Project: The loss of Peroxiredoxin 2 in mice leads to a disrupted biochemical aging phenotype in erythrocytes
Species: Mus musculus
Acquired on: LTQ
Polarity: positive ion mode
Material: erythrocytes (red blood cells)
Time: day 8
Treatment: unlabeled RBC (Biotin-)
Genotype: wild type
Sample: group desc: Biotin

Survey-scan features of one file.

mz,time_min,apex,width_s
767.6,6.00,1.3e4,3
497.9,6.00,1.1e4,2
832.1,6.01,6.8e4,2
848.9,6.01,6.1e4,2
524.6,6.01,4.8e4,3
819.3,6.01,4.5e4,5
861.6,6.01,4.1e4,2
742.6,6.01,3.9e4,2
433.4,6.01,2.9e4,3
618.9,6.01,2.4e4,2
873.4,6.01,2.2e4,4
887.3,6.01,2.1e4,4
468.3,6.01,1.8e4,4
799.6,6.02,6.9e4,2
406.6,6.02,2.7e4,4
745.5,6.02,2.4e4,6
570.3,6.02,1.9e4,4
834.6,6.02,7.8e4,3
824.4,6.02,7.0e4,2
625.4,6.02,7.0e4,3
495.0,6.02,6.1e4,5
955.2,6.02,4.7e4,2
717.5,6.02,4.3e4,3
730.4,6.02,3.2e4,3
794.3,6.02,3.2e4,3
839.4,6.02,2.9e4,4
821.9,6.02,2.6e4,7
612.0,6.02,2.5e4,4
518.4,6.02,1.9e4,5
509.0,6.02,1.8e4,3
506.3,6.02,1.5e4,5
872.4,6.02,1.0e4,4
142.2,6.02,9.7e3,6
459.1,6.03,3.0e4,4
510.0,6.03,3.0e4,3
701.2,6.03,2.5e4,3
873.1,6.03,2.3e4,3
662.9,6.03,2.1e4,3
369.4,6.03,1.5e4,1
440.1,6.03,6.2e4,3
523.1,6.03,2.7e4,2
272.2,6.03,1.6e4,5
312.6,6.03,1.5e4,2
719.5,6.03,1.3e4,4
546.2,6.04,3.7e4,2
517.6,6.04,3.0e4,2
365.5,6.04,2.2e4,4
663.8,6.04,1.6e4,2
727.8,6.04,1.2e4,2
351.3,6.04,1.2e4,4
364.5,6.05,3.9e4,3
757.5,6.05,1.9e4,2
439.4,6.05,1.5e4,3
530.0,6.05,1.5e4,4
689.6,6.05,1.1e4,3
263.1,6.05,1.1e4,2
309.5,6.05,1.1e4,2
204.3,6.06,5.8e4,2
286.8,6.06,1.1e4,4
315.2,6.06,9.7e3,2
133.1,6.06,3.6e4,3
399.3,6.06,2.9e4,4
856.5,6.06,1.8e4,3
449.4,6.06,1.7e4,8
860.5,6.06,1.3e4,7
525.4,6.06,1.3e4,4
462.4,6.06,1.2e4,2
326.4,6.06,1.1e4,3
838.7,6.07,5.0e4,3
433.3,6.07,4.4e4,2
841.4,6.07,4.3e4,2
822.5,6.07,4.3e4,2
835.5,6.07,4.2e4,6
797.9,6.07,3.8e4,3
447.4,6.07,2.9e4,4
739.8,6.07,1.7e4,4
738.9,6.07,1.5e4,3
812.9,6.08,4.7e4,4
221.0,6.08,2.6e4,2
718.5,6.08,2.1e4,5
682.2,6.08,2.0e4,2
192.4,6.08,1.6e4,3
352.3,6.08,1.5e4,3
792.0,6.08,1.5e4,5
265.2,6.08,1.4e4,8
662.5,6.08,1.4e4,2
159.3,6.08,1.2e4,5
200.1,6.08,7.0e4,10
778.6,6.08,2.6e4,1
774.1,6.08,2.6e4,5
870.5,6.08,1.8e4,5
799.3,6.08,1.8e4,7
388.3,6.08,1.7e4,2
674.2,6.08,1.4e4,4
305.2,6.08,1.2e4,2
130.2,6.09,5.2e4,8
894.5,6.09,4.0e4,3
817.5,6.09,3.7e4,6
361.5,6.09,3.4e4,2
730.2,6.09,2.8e4,2
886.4,6.09,2.7e4,2
484.3,6.09,2.3e4,5
524.7,6.09,2.2e4,4
859.9,6.09,1.7e4,3
885.3,6.09,1.6e4,4
509.5,6.09,1.5e4,6
661.8,6.09,1.5e4,4
261.2,6.09,1.5e4,8
389.5,6.09,1.4e4,4
649.2,6.09,1.3e4,4
466.3,6.09,1.2e4,2
770.8,6.09,1.1e4,4
328.8,6.10,8.2e4,6
818.6,6.10,7.1e4,4
802.4,6.10,5.9e4,2
468.0,6.10,5.4e4,3
843.6,6.10,4.0e4,6
425.5,6.10,3.8e4,3
833.4,6.10,3.6e4,3
846.4,6.10,2.8e4,5
852.0,6.10,2.7e4,4
848.0,6.10,2.3e4,1
840.8,6.10,2.2e4,6
262.2,6.10,2.0e4,5
533.5,6.10,1.8e4,4
220.0,6.10,1.5e4,4
522.3,6.10,1.4e4,4
340.4,6.10,1.4e4,6
123.1,6.10,1.3e4,6
476.4,6.10,1.2e4,2
692.8,6.10,1.2e4,3
137.2,6.10,9.8e3,4
431.4,6.10,7.5e4,4
652.3,6.10,5.2e4,3
744.3,6.10,3.4e4,3
507.3,6.10,3.3e4,4
646.9,6.10,3.1e4,2
323.0,6.10,2.7e4,4
368.3,6.10,2.2e4,8
377.3,6.10,2.0e4,4
343.0,6.10,2.0e4,4
775.6,6.10,1.9e4,3
245.1,6.10,1.8e4,8
497.3,6.10,1.8e4,12
861.3,6.10,1.6e4,3
771.6,6.10,1.6e4,3
254.2,6.10,1.6e4,10
320.8,6.10,1.5e4,3
543.6,6.10,1.4e4,3
632.8,6.10,1.4e4,4
465.2,6.10,1.1e4,3
541.6,6.10,1.0e4,4
820.1,6.11,7.2e4,2
326.7,6.11,6.8e4,6
330.8,6.11,6.3e4,7
896.5,6.11,4.4e4,5
825.0,6.11,3.6e4,4
338.1,6.11,3.1e4,3
414.2,6.11,2.7e4,4
332.0,6.11,2.7e4,5
854.5,6.11,2.5e4,6
334.4,6.11,2.2e4,5
586.2,6.11,2.2e4,2
502.3,6.11,2.1e4,5
675.5,6.11,2.0e4,4
703.5,6.11,1.9e4,4
437.2,6.11,1.8e4,4
635.3,6.11,1.8e4,2
442.3,6.11,1.7e4,3
366.2,6.11,1.7e4,6
696.1,6.11,1.6e4,6
519.7,6.11,1.5e4,2
357.3,6.11,1.4e4,8
511.0,6.11,1.2e4,4
685.2,6.11,1.1e4,4
212.1,6.12,4.9e4,11
278.2,6.12,3.3e4,7
528.1,6.12,2.9e4,3
303.5,6.12,2.6e4,6
838.2,6.12,2.5e4,3
847.4,6.12,2.3e4,1
516.9,6.12,2.3e4,3
220.5,6.12,2.1e4,2
344.3,6.12,1.9e4,3
700.3,6.12,1.9e4,3
872.2,6.12,1.9e4,2
616.6,6.12,1.6e4,3
250.2,6.12,1.5e4,6
596.5,6.12,1.5e4,3
462.1,6.12,1.4e4,4
864.3,6.12,1.4e4,4
540.4,6.12,1.3e4,4
644.2,6.12,1.2e4,3
630.4,6.12,1.1e4,2
707.3,6.12,1.1e4,3
330.0,6.12,4.5e4,8
436.5,6.12,3.4e4,3
393.3,6.12,2.8e4,6
361.3,6.12,2.1e4,2
345.2,6.12,1.9e4,7
